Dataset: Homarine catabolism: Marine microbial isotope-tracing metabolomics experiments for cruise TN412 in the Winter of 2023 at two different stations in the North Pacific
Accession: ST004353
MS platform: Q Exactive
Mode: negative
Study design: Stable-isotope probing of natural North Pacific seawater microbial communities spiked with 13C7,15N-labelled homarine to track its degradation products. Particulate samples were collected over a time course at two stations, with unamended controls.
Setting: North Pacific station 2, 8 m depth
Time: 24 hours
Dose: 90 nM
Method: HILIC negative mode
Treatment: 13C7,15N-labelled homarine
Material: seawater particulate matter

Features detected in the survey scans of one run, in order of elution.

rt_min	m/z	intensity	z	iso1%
3.13	134.059	1.0e5	-	-
3.13	160.070	7.5e4	-	-
3.13	103.029	7.1e4	-	-
3.13	154.061	7.0e4	-	-
3.13	229.084	6.1e4	-	-
3.13	135.019	5.7e4	-	-
3.13	87.008	5.7e4	-	-
3.13	224.094	5.7e4	-	-
3.13	80.024	5.6e4	-	-
3.13	199.062	5.4e4	-	-
3.13	242.105	5.3e4	-	-
3.13	149.071	5.2e4	-	-
3.13	174.041	4.6e4	-	-
3.13	170.072	4.6e4	-	-
3.14	90.009	4.8e5	-	-
3.14	107.024	4.5e5	-	-
3.14	138.066	4.5e5	-	-
3.14	97.040	4.3e5	-	-
3.14	96.056	4.2e5	-	-
3.14	108.019	3.8e5	-	-
3.14	99.019	3.7e5	-	-
3.14	69.008	3.6e5	-	-
3.14	125.035	3.4e5	-	-
3.14	173.083	3.3e5	-	-
3.14	135.067	2.7e5	-	-
3.14	114.019	2.0e5	-	-
3.14	112.051	2.0e5	-	-
3.14	84.019	1.9e5	-	-
3.14	98.035	1.9e5	-	-
3.14	173.046	1.9e5	-	-
3.14	137.035	1.8e5	-	-
3.14	96.008	1.7e5	-	-
3.14	184.062	1.7e5	-	-
3.14	123.067	1.7e5	-	-
3.14	94.004	1.7e5	-	-
3.14	117.020	1.5e5	-	-
3.14	135.030	1.5e5	-	-
3.14	104.024	1.5e5	-	-
3.14	113.035	1.4e5	-	-
3.14	151.062	1.4e5	-	-
3.14	84.008	1.4e5	-	-
3.14	127.050	1.4e5	-	-
3.14	139.050	1.3e5	-	-
3.14	137.046	1.3e5	-	-
3.14	138.030	1.3e5	-	-
3.14	123.019	1.3e5	-	-
3.14	149.082	1.2e5	-	-
3.14	93.045	1.2e5	-	-
3.14	85.040	1.2e5	-	-
3.14	166.061	1.1e5	-	-
3.14	204.089	1.0e5	-	-
3.14	97.003	9.7e4	-	-
3.14	93.020	9.7e4	-	-
3.14	201.089	9.2e4	-	-
3.14	151.050	9.0e4	-	-
3.14	125.071	8.8e4	-	-
3.14	179.057	8.4e4	-	-
3.14	158.035	8.4e4	-	-
3.14	180.077	8.2e4	-	-
3.14	239.105	8.2e4	-	-
3.14	241.084	8.0e4	-	-
3.14	141.066	7.8e4	-	-
3.14	115.014	7.6e4	-	-
3.14	187.081	7.6e4	-	-
3.14	255.100	7.1e4	-	-
3.14	126.030	6.9e4	-	-
3.14	176.094	6.8e4	-	-
3.14	178.073	6.4e4	-	-
3.14	175.098	6.4e4	-	-
3.14	162.030	6.4e4	-	-
3.14	148.087	6.1e4	-	-
3.14	132.019	5.8e4	-	-
3.14	100.003	5.8e4	-	-
3.14	153.030	5.5e4	-	-
3.14	215.094	5.2e4	-	-
3.14	108.032	5.1e4	-	-
3.14	192.089	5.1e4	-	-
3.14	207.088	5.0e4	-	-
3.14	177.041	5.0e4	-	-
3.14	101.035	4.9e4	-	-
3.14	187.098	4.8e4	-	-
3.14	179.093	4.6e4	-	-
3.16	114.935	8.9e4	-	-
3.16	138.019	7.6e4	-	-
3.16	85.003	7.1e4	-	-
3.16	123.030	6.5e4	-	-
3.16	293.176	5.7e4	-	-
3.16	64.005	5.5e4	-	-
3.16	252.100	5.0e4	-	-
3.20	89.023	6.1e4	-	-
3.25	579.811	8.7e4	-	-
3.27	121.029	2.6e5	-	-
3.27	61.036	6.5e4	-	-
3.27	356.885	4.8e4	-	-
3.33	61.001	2.3e5	-	-
3.33	209.045	6.2e4	-	-
3.34	61.017	2.6e5	-	-
3.34	182.012	6.3e4	-	-
3.36	122.035	5.2e5	-	-
3.36	94.040	1.3e5	-	-
3.36	189.089	6.7e4	-	-
3.36	158.055	6.4e4	-	-
3.36	218.105	6.1e4	-	-
3.36	88.039	5.2e4	-	-
3.36	93.018	5.2e4	-	-
3.36	64.018	5.2e4	-	-
3.36	85.998	4.9e4	-	-
3.36	180.077	4.7e4	-	-
3.37	172.051	4.9e4	-	-
3.42	132.039	5.5e4	-	-
3.43	135.038	5.7e4	-	-
3.45	76.987	3.1e5	-	-
3.45	164.057	6.5e4	-	-
3.45	129.055	5.3e4	-	-
3.45	187.098	5.2e4	-	-
3.45	178.073	5.1e4	-	-
3.45	177.041	4.7e4	-	-
3.46	61.001	3.6e5	-	-
3.46	300.980	1.1e5	-	-
3.46	129.091	5.6e4	-	-
3.46	230.936	5.5e4	-	-
3.46	182.047	4.9e4	-	-
3.48	115.075	1.5e5	-	-
3.48	665.779	8.3e4	-	-
3.48	123.030	7.3e4	-	-
3.48	85.003	6.2e4	-	-
3.48	64.005	6.1e4	-	-
3.48	96.032	5.2e4	-	-
3.48	93.019	5.2e4	-	-
3.51	214.081	1.1e5	-	-
3.51	61.027	6.8e4	-	-
3.53	265.130	6.4e4	-	-
3.53	184.007	5.1e4	-	-
3.60	146.046	8.1e4	-	-
3.63	196.910	8.6e4	-	-
3.63	114.935	8.1e4	-	-
3.65	190.943	5.8e4	-	-
3.65	738.759	5.3e4	-	-
3.66	124.059	5.3e4	-	-
3.66	226.073	5.1e4	-	-
3.68	134.046	5.8e4	-	-
3.71	101.980	4.9e4	-	-
3.74	189.089	6.4e4	-	-
3.74	132.019	6.2e4	-	-
3.74	224.094	5.7e4	-	-
3.75	223.074	7.0e4	-	-
3.75	252.100	4.9e4	-	-
3.77	179.093	5.4e4	-	-
3.77	164.057	5.0e4	-	-
3.77	164.065	5.0e4	-	-
3.80	104.024	1.9e5	-	-
3.80	154.061	7.2e4	-	-
3.80	199.062	7.1e4	-	-
3.80	148.070	6.0e4	-	-
3.80	64.018	5.9e4	-	-
3.80	151.070	5.7e4	-	-
3.80	215.105	5.1e4	-	-
3.80	129.045	4.9e4	-	-
3.80	242.105	4.9e4	-	-
3.82	61.017	4.2e5	-	-
3.82	61.017	2.5e5	-	-
3.82	114.935	8.1e4	-	-
3.82	134.046	5.6e4	-	-
3.82	108.032	5.2e4	-	-
3.82	64.005	5.2e4	-	-
3.82	126.030	5.2e4	-	-
3.82	211.912	5.0e4	-	-
3.82	231.100	4.8e4	-	-
3.83	61.036	8.5e4	-	-
3.85	61.037	4.7e4	-	-
3.86	66.017	6.2e4	-	-
3.86	197.083	5.1e4	-	-
3.86	187.081	5.1e4	-	-
3.86	131.060	4.9e4	-	-
3.88	170.072	5.9e4	-	-
3.88	160.070	5.3e4	-	-
3.88	293.176	5.1e4	-	-
3.89	129.055	4.7e4	-	-
3.89	230.936	4.7e4	-	-
3.94	135.030	1.2e5	-	-
3.94	738.758	6.0e4	-	-
3.94	85.998	5.0e4	-	-
3.95	61.027	7.5e4	-	-
3.97	87.044	3.1e5	-	-
3.98	76.987	3.7e5	-	-
3.98	147.056	6.9e4	-	-
3.98	223.074	5.5e4	-	-
3.98	295.907	5.4e4	-	-
3.98	64.005	4.9e4	-	-
4.00	137.035	2.4e5	-	-
4.00	165.041	5.3e4	-	-
4.03	146.965	1.0e5	-	-
4.04	314.900	6.0e4	-	-
4.04	132.039	5.1e4	-	-
4.06	93.045	1.3e5	-	-
4.06	63.999	7.2e4	-	-
4.06	172.051	6.4e4	-	-
4.06	135.019	6.1e4	-	-
4.07	119.043	6.2e4	-	-
4.07	176.046	5.0e4	-	-
4.11	151.039	4.7e4	-	-
4.14	129.091	5.7e4	-	-
4.21	114.019	1.6e5	-	-
4.24	61.017	4.7e5	-	-
4.24	87.008	6.3e4	-	-
4.24	96.032	4.8e4	-	-
4.24	231.100	4.6e4	-	-
4.26	293.176	5.0e4	-	-
4.26	239.140	4.7e4	-	-
4.29	159.031	7.0e4	-	-
4.29	131.043	6.9e4	-	-
4.29	116.034	6.2e4	-	-
4.29	179.093	6.0e4	-	-
4.29	131.061	6.0e4	-	-
4.29	215.105	5.6e4	-	-
4.29	64.018	5.3e4	-	-
4.29	82.048	4.7e4	-	-
4.30	61.115	1.8e5	-	-
4.30	685.776	6.7e4	-	-
4.30	187.098	5.5e4	-	-
4.30	215.094	5.1e4	-	-
4.30	111.936	5.0e4	-	-
4.32	241.084	6.2e4	-	-
4.32	176.094	5.9e4	-	-
4.32	129.045	4.7e4	-	-
4.33	114.935	8.4e4	-	-
4.33	187.081	5.0e4	-	-
4.35	256.236	1.1e5	-	-
4.35	68.024	8.8e4	-	-
4.35	93.018	8.6e4	-	-
4.35	72.992	7.7e4	-	-
4.35	71.013	7.5e4	-	-
4.35	123.030	6.6e4	-	-
4.35	134.054	5.9e4	-	-
4.36	337.906	5.0e4	-	-
4.36	152.082	5.0e4	-	-
4.43	110.975	1.1e5	-	-
4.46	76.987	4.8e5	-	-
4.46	99.019	3.2e5	-	-
4.46	123.019	1.3e5	-	-
4.47	100.003	5.8e4	-	-
4.49	223.074	6.3e4	-	-
4.49	93.019	5.5e4	-	-
4.49	579.811	4.9e4	-	-
4.50	61.004	6.6e4	-	-
4.53	84.950	1.3e5	-	-
4.53	141.066	6.4e4	-	-
4.53	124.001	6.4e4	-	-
4.53	136.948	5.5e4	-	-
4.55	141.001	9.3e4	-	-
4.55	336.328	8.5e4	-	-
4.55	129.091	5.3e4	-	-
4.55	124.059	4.7e4	-	-
4.56	61.027	9.7e4	-	-
4.58	82.953	3.4e5	-	-
4.58	119.024	2.4e5	-	-
4.58	152.046	2.3e5	-	-
4.58	84.019	2.3e5	-	-
4.58	96.008	2.1e5	-	-
4.58	98.035	2.1e5	-	-
4.58	200.094	1.8e5	-	-
4.58	112.051	1.7e5	-	-
4.58	139.050	1.6e5	-	-
4.58	166.062	1.6e5	-	-
4.58	140.046	1.5e5	-	-
4.58	178.062	1.3e5	-	-
4.58	179.057	1.2e5	-	-
4.58	109.051	1.1e5	-	-
4.58	187.073	1.1e5	-	-
4.58	85.040	1.1e5	-	-
4.58	122.024	1.0e5	-	-
4.58	154.061	9.7e4	-	-
4.58	126.030	9.5e4	-	-
4.58	205.073	8.7e4	-	-
4.58	135.019	8.2e4	-	-
4.58	99.055	7.9e4	-	-
4.58	110.071	7.9e4	-	-
4.58	164.057	7.8e4	-	-
4.58	180.077	7.8e4	-	-
4.58	176.094	7.3e4	-	-
4.58	178.073	7.2e4	-	-
4.58	170.047	7.2e4	-	-
4.58	165.041	6.4e4	-	-
4.58	101.035	6.2e4	-	-
4.58	176.046	6.1e4	-	-
4.58	185.046	6.1e4	-	-
4.58	135.038	5.9e4	-	-
4.58	80.024	5.9e4	-	-
4.58	187.098	5.3e4	-	-
4.58	179.093	5.3e4	-	-
4.58	182.047	5.1e4	-	-
4.58	151.070	5.0e4	-	-
4.58	187.081	4.8e4	-	-
4.58	215.105	4.7e4	-	-
4.59	135.030	1.5e5	-	-
4.59	252.100	7.2e4	-	-
4.61	90.009	4.7e5	-	-
4.61	199.062	8.3e4	-	-
4.61	177.041	6.7e4	-	-
4.61	129.045	6.6e4	-	-
4.61	64.005	5.7e4	-	-
4.62	76.987	4.6e5	-	-
4.62	92.032	1.7e5	-	-
4.62	199.073	1.0e5	-	-
4.62	103.029	5.7e4	-	-
4.62	241.085	5.7e4	-	-
4.62	107.060	5.3e4	-	-
4.64	718.762	9.2e4	-	-
4.64	199.098	5.3e4	-	-
4.67	160.070	4.7e4	-	-
4.70	117.091	6.0e4	-	-
4.73	61.002	1.7e5	-	-
4.73	116.034	5.8e4	-	-
4.75	61.017	3.2e5	-	-
4.75	79.029	1.5e5	-	-
4.75	94.004	1.3e5	-	-
4.75	89.023	5.2e4	-	-
4.76	114.935	7.4e4	-	-
4.76	148.070	5.9e4	-	-
4.76	178.073	5.8e4	-	-
4.76	164.065	5.5e4	-	-
4.78	61.017	3.2e5	-	-
4.78	155.001	6.8e4	-	-
4.81	336.889	6.3e4	-	-
4.82	300.980	8.7e4	-	-
4.82	158.055	6.5e4	-	-
4.82	197.083	5.7e4	-	-
4.84	129.055	4.8e4	-	-
4.87	205.159	1.4e5	-	-
4.87	187.098	5.9e4	-	-
4.87	121.028	5.2e4	-	-
4.87	220.084	5.0e4	-	-
4.88	134.046	2.5e5	-	-
4.88	824.726	8.0e4	-	-
4.88	272.019	6.8e4	-	-
4.88	632.794	6.3e4	-	-
4.88	665.780	6.2e4	-	-
4.88	246.930	4.9e4	-	-
4.91	103.039	1.2e5	-	-
4.95	162.078	2.3e5	-	-
4.95	76.003	1.0e5	-	-
4.95	215.094	6.1e4	-	-
4.95	141.066	5.3e4	-	-
4.96	107.024	5.4e5	-	-
4.96	108.056	4.3e5	-	-
4.96	89.013	2.8e5	-	-
4.96	104.024	2.1e5	-	-
4.96	148.062	2.1e5	-	-
4.96	187.062	2.0e5	-	-
4.96	112.051	1.8e5	-	-
4.96	94.029	1.6e5	-	-
4.96	138.030	1.4e5	-	-
4.96	87.008	1.4e5	-	-
4.96	61.998	1.3e5	-	-
4.96	151.051	1.0e5	-	-
4.96	148.070	9.7e4	-	-
4.96	158.035	9.2e4	-	-
4.96	100.003	7.2e4	-	-
4.96	197.083	6.7e4	-	-
4.96	85.003	6.4e4	-	-
4.96	223.074	6.0e4	-	-
4.96	175.098	5.3e4	-	-
4.96	190.062	5.1e4	-	-
5.01	64.018	5.9e4	-	-
5.01	293.176	4.8e4	-	-
5.02	135.043	6.8e4	-	-
5.02	80.916	6.6e4	-	-
5.02	231.100	5.5e4	-	-
5.02	229.935	5.4e4	-	-
5.05	144.056	3.9e5	-	-
5.05	115.029	1.3e5	-	-
5.05	103.029	7.3e4	-	-
5.05	160.070	6.5e4	-	-
5.05	93.019	6.3e4	-	-
5.05	152.082	6.2e4	-	-
5.05	124.059	6.1e4	-	-
5.05	89.023	6.0e4	-	-
5.05	185.046	5.9e4	-	-
5.05	182.047	5.9e4	-	-
5.05	61.004	5.8e4	-	-
5.05	215.105	5.8e4	-	-
5.05	214.109	5.6e4	-	-
5.05	132.039	5.1e4	-	-
5.05	192.089	4.7e4	-	-
5.07	61.027	6.8e4	-	-
5.07	224.094	6.7e4	-	-
5.07	116.933	4.6e4	-	-
5.08	134.046	5.0e5	-	-
5.10	115.039	8.9e4	-	-
5.10	632.793	6.1e4	-	-
5.11	579.811	1.2e5	-	-
5.11	718.762	7.1e4	-	-
5.13	92.026	5.0e4	-	-
5.13	149.035	4.9e4	-	-
5.14	119.043	5.2e4	-	-
5.17	179.093	6.2e4	-	-
5.17	120.043	5.0e4	-	-
5.19	239.140	6.1e4	-	-
5.22	164.065	5.2e4	-	-
5.24	134.046	5.5e5	-	-
